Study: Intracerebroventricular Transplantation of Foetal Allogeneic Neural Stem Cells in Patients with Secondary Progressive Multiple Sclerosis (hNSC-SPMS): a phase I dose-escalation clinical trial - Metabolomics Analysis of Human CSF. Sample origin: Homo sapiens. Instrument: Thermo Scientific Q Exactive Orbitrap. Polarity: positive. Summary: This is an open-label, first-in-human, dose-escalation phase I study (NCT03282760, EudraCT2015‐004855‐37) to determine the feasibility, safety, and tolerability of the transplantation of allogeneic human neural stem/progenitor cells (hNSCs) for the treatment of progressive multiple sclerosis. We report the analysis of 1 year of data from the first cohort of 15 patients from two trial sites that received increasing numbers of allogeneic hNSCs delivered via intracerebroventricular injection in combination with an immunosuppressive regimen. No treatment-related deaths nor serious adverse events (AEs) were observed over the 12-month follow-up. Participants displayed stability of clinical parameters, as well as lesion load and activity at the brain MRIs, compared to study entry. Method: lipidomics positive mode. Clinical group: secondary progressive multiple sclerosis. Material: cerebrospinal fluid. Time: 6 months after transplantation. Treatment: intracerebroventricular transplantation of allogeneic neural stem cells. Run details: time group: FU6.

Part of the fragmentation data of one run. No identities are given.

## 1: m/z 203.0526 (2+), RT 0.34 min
strong (>30%): 62.983 203.053
medium (5-30%): 120.967
weak (<5%): 80.948 82.946 104.993 105.725 120.941 144.985 169.616

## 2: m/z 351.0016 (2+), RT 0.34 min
strong (>30%): 104.993 186.995
medium (5-30%): 128.954
weak (<5%): 268.998

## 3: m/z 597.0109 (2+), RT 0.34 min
strong (>30%): 104.993 186.995 268.998
medium (5-30%): 128.954 292.959
weak (<5%): 80.949 316.920

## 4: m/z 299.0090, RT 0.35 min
strong (>30%): 135.003
weak (<5%): 62.983 104.993

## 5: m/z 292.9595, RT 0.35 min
strong (>30%): 128.954
weak (<5%): 158.030

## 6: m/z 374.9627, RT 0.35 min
strong (>30%): 128.954
weak (<5%): 80.948

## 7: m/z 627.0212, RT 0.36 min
strong (>30%): 104.993 128.954 135.003
medium (5-30%): 51.910 80.949 82.041 186.996 299.008 358.060 399.118 408.912 549.128

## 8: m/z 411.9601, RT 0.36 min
strong (>30%): 82.946 104.993 128.954
medium (5-30%): 67.991 105.996 177.877 186.996 245.259

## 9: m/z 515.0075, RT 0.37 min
strong (>30%): 104.993 186.995 268.998
medium (5-30%): 128.954
weak (<5%): 292.959

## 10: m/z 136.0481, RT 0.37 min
strong (>30%): 136.048
weak (<5%): 91.055 118.160 129.166

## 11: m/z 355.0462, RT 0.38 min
strong (>30%): 191.040
medium (5-30%): 62.983 91.058 128.954 191.077 213.021 231.033 285.010
weak (<5%): 57.920 229.277 268.009

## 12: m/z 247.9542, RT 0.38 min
strong (>30%): 82.946 104.993 105.996
medium (5-30%): 52.919 62.942 225.043

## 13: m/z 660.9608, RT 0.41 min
strong (>30%): 61.013 128.954 143.190 240.994 250.949

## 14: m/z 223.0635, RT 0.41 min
strong (>30%): 80.948 223.063
medium (5-30%): 82.946 91.058 104.993 207.033
weak (<5%): 73.048 117.136 129.089 130.173 181.071 209.010

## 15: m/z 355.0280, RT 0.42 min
strong (>30%): 91.058 191.040 191.076
medium (5-30%): 72.932 90.878 128.953 188.962 205.876 279.349 285.009

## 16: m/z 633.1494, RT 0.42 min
strong (>30%): 104.993 128.953 284.988 633.150

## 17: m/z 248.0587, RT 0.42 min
strong (>30%): 82.945 104.993 225.043
medium (5-30%): 105.996 197.209 226.783

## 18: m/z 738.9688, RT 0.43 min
strong (>30%): 104.993 128.944 128.954 262.917 268.998 329.010

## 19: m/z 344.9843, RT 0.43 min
strong (>30%): 104.993
medium (5-30%): 62.983 262.982
weak (<5%): 60.051

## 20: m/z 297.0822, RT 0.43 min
strong (>30%): 91.058 283.030
medium (5-30%): 57.994 194.243 259.108 267.001

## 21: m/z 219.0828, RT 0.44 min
strong (>30%): 159.050 177.061 219.083
medium (5-30%): 62.983 78.956 98.976 116.986 134.997

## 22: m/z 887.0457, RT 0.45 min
strong (>30%): 71.412 92.156 108.361 226.988 247.138 285.486 561.444

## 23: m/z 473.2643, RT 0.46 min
strong (>30%): 59.061

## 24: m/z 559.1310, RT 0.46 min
strong (>30%): 62.983 104.992 144.985 226.988 559.130
medium (5-30%): 86.911 110.060 128.955 185.069 186.995 268.999

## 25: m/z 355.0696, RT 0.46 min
strong (>30%): 91.058 191.040 191.076 285.009
medium (5-30%): 128.954 201.790 355.067

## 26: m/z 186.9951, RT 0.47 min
strong (>30%): 104.993

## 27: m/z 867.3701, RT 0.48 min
strong (>30%): 453.167
medium (5-30%): 128.954
weak (<5%): 107.141 292.959 604.695

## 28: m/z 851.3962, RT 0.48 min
strong (>30%): 437.193
weak (<5%): 74.935 85.092 90.956 459.056 462.938 467.822

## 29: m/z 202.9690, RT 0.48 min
strong (>30%): 62.983 119.019 137.030
medium (5-30%): 120.966 143.037 161.066 179.077 193.980

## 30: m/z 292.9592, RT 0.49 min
strong (>30%): 128.954
weak (<5%): 69.269 124.919 148.346 269.002

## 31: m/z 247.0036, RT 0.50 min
strong (>30%): 104.993
medium (5-30%): 82.946
weak (<5%): 55.706 60.080 83.424 95.655 145.615 150.475 160.644

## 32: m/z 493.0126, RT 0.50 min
strong (>30%): 104.993 186.996 247.004
medium (5-30%): 54.060 87.116 128.953 260.861 329.005

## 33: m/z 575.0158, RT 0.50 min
strong (>30%): 104.993 186.996 247.004 329.009
medium (5-30%): 240.805 268.997

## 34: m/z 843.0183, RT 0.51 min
strong (>30%): 186.996 268.998
medium (5-30%): 386.208 541.665 779.693

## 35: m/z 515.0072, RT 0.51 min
strong (>30%): 104.993 186.995 268.998
weak (<5%): 81.874 100.870 102.138 128.954 276.262 295.919

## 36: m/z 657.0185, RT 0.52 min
strong (>30%): 104.993 225.849 247.004 418.181 628.963

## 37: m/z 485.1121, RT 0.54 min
strong (>30%): 485.113
medium (5-30%): 132.873 350.718 373.792

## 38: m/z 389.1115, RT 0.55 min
strong (>30%): 54.608 56.604 61.364 62.849 72.358 188.995 278.088

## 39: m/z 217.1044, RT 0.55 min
strong (>30%): 217.105
medium (5-30%): 62.007 83.463 85.465 90.152 96.374 102.537 163.089 178.404

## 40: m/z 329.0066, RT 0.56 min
strong (>30%): 104.993
medium (5-30%): 247.004
weak (<5%): 54.958 67.066 277.184

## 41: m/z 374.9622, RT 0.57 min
strong (>30%): 128.954
medium (5-30%): 55.099 67.195 67.275 144.974 269.661

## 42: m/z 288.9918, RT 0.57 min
strong (>30%): 64.978 104.993
medium (5-30%): 52.002 52.917 168.901 198.195 206.989

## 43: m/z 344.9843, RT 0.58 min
strong (>30%): 104.993
medium (5-30%): 261.030 262.981
weak (<5%): 133.920 271.242

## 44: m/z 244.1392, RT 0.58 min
strong (>30%): 119.019 137.030 142.035 160.045 161.066 179.076
medium (5-30%): 101.009 184.082
weak (<5%): 127.847 179.040

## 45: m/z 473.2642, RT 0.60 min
strong (>30%): 59.061

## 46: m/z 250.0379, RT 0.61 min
strong (>30%): 50.358 51.156 53.954 64.642 70.416 103.719 136.813 153.240

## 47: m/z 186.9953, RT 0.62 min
strong (>30%): 104.993

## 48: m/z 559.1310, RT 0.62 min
strong (>30%): 55.955 73.879 185.238 250.910 441.399 472.530 559.130

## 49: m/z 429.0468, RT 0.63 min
strong (>30%): 53.084 54.895 91.058 175.173 250.264 250.295 265.758 382.843

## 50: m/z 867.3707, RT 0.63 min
strong (>30%): 66.049 78.931 85.045 123.987 412.377 453.166 607.857 858.721

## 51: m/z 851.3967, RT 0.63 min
strong (>30%): 131.922 132.868 171.106 231.756 421.838 437.193 439.734 457.451 512.361 747.728
medium (5-30%): 68.900
